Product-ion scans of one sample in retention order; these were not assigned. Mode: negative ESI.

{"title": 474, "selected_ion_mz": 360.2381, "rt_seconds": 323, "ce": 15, "ions": [[99.925,36],[117.018,36],[137.096,64],[159.888,47],[160.925,33],[170.070,40],[177.903,76],[186.121,100],[189.128,67],[206.947,36],[215.137,62],[216.919,33],[227.846,51],[267.819,67],[316.121,33],[330.123,42],[360.236,78]]}

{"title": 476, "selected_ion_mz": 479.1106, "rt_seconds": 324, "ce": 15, "ions": [[75.009,31],[84.023,51],[142.948,23],[174.027,18],[185.950,29],[206.899,32],[235.135,51],[262.892,14],[263.107,24],[274.052,19],[279.102,22],[285.092,14],[344.798,16],[345.158,14],[372.758,14],[399.874,19],[409.238,22],[412.106,32],[413.135,51],[413.160,100],[414.221,28],[415.175,25]]}

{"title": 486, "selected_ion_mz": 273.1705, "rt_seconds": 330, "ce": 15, "ions": [[97.066,52],[135.046,98],[138.912,34],[159.043,32],[163.075,86],[164.032,48],[206.980,34],[210.857,34],[228.041,84],[228.861,77],[230.882,73],[273.168,100]]}

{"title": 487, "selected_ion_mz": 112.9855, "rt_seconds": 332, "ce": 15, "ions": [[78.583,100]]}

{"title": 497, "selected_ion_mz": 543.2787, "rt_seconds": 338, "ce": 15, "ions": [[85.030,1],[113.024,1],[277.221,1],[304.901,1],[317.216,1],[337.235,1],[349.237,1],[425.257,1],[461.147,2],[502.133,1],[525.266,1],[525.274,1],[543.279,100]]}

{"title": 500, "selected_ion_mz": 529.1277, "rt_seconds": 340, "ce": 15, "ions": [[103.006,1],[113.025,2],[114.027,1],[149.060,11],[189.092,1],[199.115,1],[218.129,3],[219.135,1],[262.121,3],[264.065,1],[285.110,13],[286.112,4],[326.108,1],[394.071,3],[443.130,1],[451.281,1],[461.142,100],[462.146,27],[462.167,2],[462.934,1],[463.137,4],[463.150,2]]}

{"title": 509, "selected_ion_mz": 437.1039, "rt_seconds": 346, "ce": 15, "ions": [[71.015,10],[85.029,14],[95.013,10],[113.024,24],[135.046,14],[145.927,9],[149.055,20],[163.040,100],[178.063,17],[179.068,17],[186.934,11],[193.085,47],[216.112,17],[216.117,11],[217.124,21],[221.082,13],[228.919,11],[233.995,10],[291.030,11],[369.118,53],[392.036,14],[395.117,10]]}

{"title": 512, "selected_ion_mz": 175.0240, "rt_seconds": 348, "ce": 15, "ions": [[86.975,78],[90.968,100],[137.936,74]]}

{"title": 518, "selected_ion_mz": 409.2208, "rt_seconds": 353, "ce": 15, "ions": [[115.003,14],[118.990,16],[145.062,19],[163.039,100],[163.045,35],[175.110,12],[194.119,17],[211.865,12],[215.001,16],[232.066,12],[235.134,25],[249.146,31],[262.117,13],[268.800,14],[269.861,13],[277.313,13],[282.211,18],[305.825,13],[320.714,19],[349.092,13],[367.159,14],[389.152,16]]}

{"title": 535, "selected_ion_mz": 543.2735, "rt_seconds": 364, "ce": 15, "ions": [[72.992,3],[112.984,5],[113.022,3],[125.062,4],[135.049,3],[142.943,3],[189.126,4],[207.137,3],[233.119,6],[270.173,3],[272.130,5],[339.147,3],[367.087,3],[418.679,4],[460.225,3],[461.237,3],[477.210,3],[478.222,4],[483.772,4],[492.386,3],[494.247,4],[543.271,100]]}

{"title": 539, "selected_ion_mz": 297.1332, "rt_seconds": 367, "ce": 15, "ions": [[135.046,30],[146.037,9],[150.069,45],[151.073,9],[161.061,11],[163.076,10],[165.091,100],[166.096,10],[176.048,24],[181.125,9],[191.071,10],[193.160,9],[202.101,14],[209.081,13],[217.122,24],[217.128,10],[221.115,11],[235.134,39],[236.135,9],[253.147,19],[297.129,73],[297.137,34]]}

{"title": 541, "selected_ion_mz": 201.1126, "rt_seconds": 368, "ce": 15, "ions": [[82.979,52],[97.068,38],[99.081,48],[109.066,39],[140.116,100],[161.208,85]]}

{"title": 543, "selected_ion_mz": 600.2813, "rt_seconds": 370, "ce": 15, "ions": [[96.960,7],[600.281,100]]}

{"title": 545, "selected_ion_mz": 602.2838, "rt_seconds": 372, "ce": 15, "ions": [[96.959,10],[98.955,4],[98.962,3],[114.030,2],[247.872,2],[294.141,2],[303.921,3],[367.200,2],[381.196,2],[392.198,2],[415.126,3],[488.128,2],[499.196,8],[529.193,7],[529.204,11],[537.208,3],[537.229,8],[541.211,3],[542.210,2],[559.222,2],[567.153,2],[602.282,100]]}

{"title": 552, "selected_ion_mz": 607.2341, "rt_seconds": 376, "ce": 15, "ions": [[72.994,4],[85.028,3],[133.014,6],[154.996,6],[297.944,4],[299.000,3],[315.107,3],[319.154,4],[457.180,12],[475.904,3],[502.213,3],[531.218,70],[532.219,17],[533.225,4],[539.244,20],[540.249,4],[541.263,100],[542.270,21],[544.220,3],[545.578,4],[563.245,97],[564.247,30]]}

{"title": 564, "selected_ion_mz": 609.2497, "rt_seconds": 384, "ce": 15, "ions": [[97.987,19],[99.954,10],[113.024,9],[135.006,9],[153.015,11],[257.085,11],[303.193,8],[351.052,9],[434.259,12],[436.277,9],[475.113,11],[525.271,34],[540.250,100],[541.252,60],[541.268,12],[542.196,11],[542.264,20],[543.020,9],[562.227,57],[562.238,21],[563.232,29],[564.243,19]]}

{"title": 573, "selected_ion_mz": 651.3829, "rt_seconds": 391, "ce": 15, "ions": [[202.072,1],[576.351,2],[651.382,100]]}

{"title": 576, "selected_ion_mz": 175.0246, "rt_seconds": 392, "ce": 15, "ions": [[159.896,100]]}

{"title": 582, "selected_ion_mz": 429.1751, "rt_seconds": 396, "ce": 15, "ions": [[85.029,35],[96.961,16],[113.023,31],[115.005,12],[162.035,15],[195.172,16],[209.152,15],[209.158,30],[238.151,15],[238.977,18],[253.143,18],[253.173,18],[253.181,100],[254.186,13],[255.068,16],[255.160,21],[257.173,13],[257.179,20],[316.125,17],[347.168,15],[412.085,13],[429.175,48]]}

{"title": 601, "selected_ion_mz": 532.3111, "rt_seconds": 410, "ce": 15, "ions": [[116.928,13],[155.947,12],[189.077,11],[214.143,14],[278.105,16],[283.191,17],[287.125,34],[288.130,14],[304.124,11],[311.258,21],[313.277,16],[338.238,11],[355.268,11],[358.268,16],[364.048,28],[370.153,20],[382.151,16],[465.247,33],[467.262,21],[486.167,24],[491.218,18],[532.310,100]]}

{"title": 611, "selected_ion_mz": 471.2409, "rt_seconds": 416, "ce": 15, "ions": [[85.029,1],[96.960,7],[98.955,1],[298.146,2],[427.179,1],[463.438,1],[471.241,100]]}

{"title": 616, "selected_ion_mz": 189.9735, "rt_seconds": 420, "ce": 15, "ions": [[72.079,1],[77.968,1],[78.974,3],[79.981,2],[126.012,58],[126.993,5],[127.018,4],[128.009,22],[128.095,2],[129.010,1],[154.957,1],[168.211,1],[189.974,100]]}

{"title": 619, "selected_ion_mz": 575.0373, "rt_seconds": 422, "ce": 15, "ions": [[71.014,100],[95.051,54],[101.940,42],[256.942,51],[303.852,44],[308.110,39],[315.085,38],[341.181,46],[346.221,67],[355.285,42],[360.774,40],[371.173,47],[375.093,38],[402.233,46],[402.282,44],[487.318,53],[491.266,53],[509.265,44],[509.273,59],[510.246,66],[530.236,39],[531.257,47]]}

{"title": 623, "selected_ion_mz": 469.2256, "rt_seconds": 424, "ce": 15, "ions": [[79.957,1],[96.960,12],[98.956,1],[100.934,1],[137.025,1],[139.005,1],[143.110,1],[154.943,1],[173.095,1],[225.090,1],[230.962,1],[293.177,1],[295.189,1],[295.233,1],[315.218,1],[331.150,1],[342.148,1],[403.249,1],[408.248,1],[427.173,1],[431.790,2],[469.225,100]]}

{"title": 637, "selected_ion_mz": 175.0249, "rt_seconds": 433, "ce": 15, "ions": [[120.757,28],[138.941,41],[159.893,100]]}

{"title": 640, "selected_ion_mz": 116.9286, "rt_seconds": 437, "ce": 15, "ions": [[50.397,21],[56.884,21],[97.640,26],[99.926,64],[116.929,100]]}

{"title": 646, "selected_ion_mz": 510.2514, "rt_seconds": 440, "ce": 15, "ions": [[74.023,1],[96.960,11],[113.024,1],[195.097,1],[222.085,1],[223.095,2],[235.099,1],[263.164,1],[269.186,1],[292.239,1],[299.202,1],[317.211,3],[337.236,1],[386.308,1],[412.285,1],[430.295,14],[431.303,3],[440.981,1],[446.290,23],[451.230,1],[466.260,1],[510.252,100]]}

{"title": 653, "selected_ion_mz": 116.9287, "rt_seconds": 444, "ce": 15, "ions": [[99.926,100],[101.201,12],[101.928,21],[116.930,25]]}

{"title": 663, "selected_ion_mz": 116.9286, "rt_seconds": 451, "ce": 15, "ions": [[98.948,28],[99.927,98],[100.854,26],[101.047,15],[102.024,20],[116.930,100]]}

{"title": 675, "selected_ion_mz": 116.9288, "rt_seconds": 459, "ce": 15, "ions": [[77.995,13],[89.934,17],[99.926,100],[100.927,22],[116.925,23],[116.929,73]]}

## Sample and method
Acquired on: Waters SYNAPT G2-S
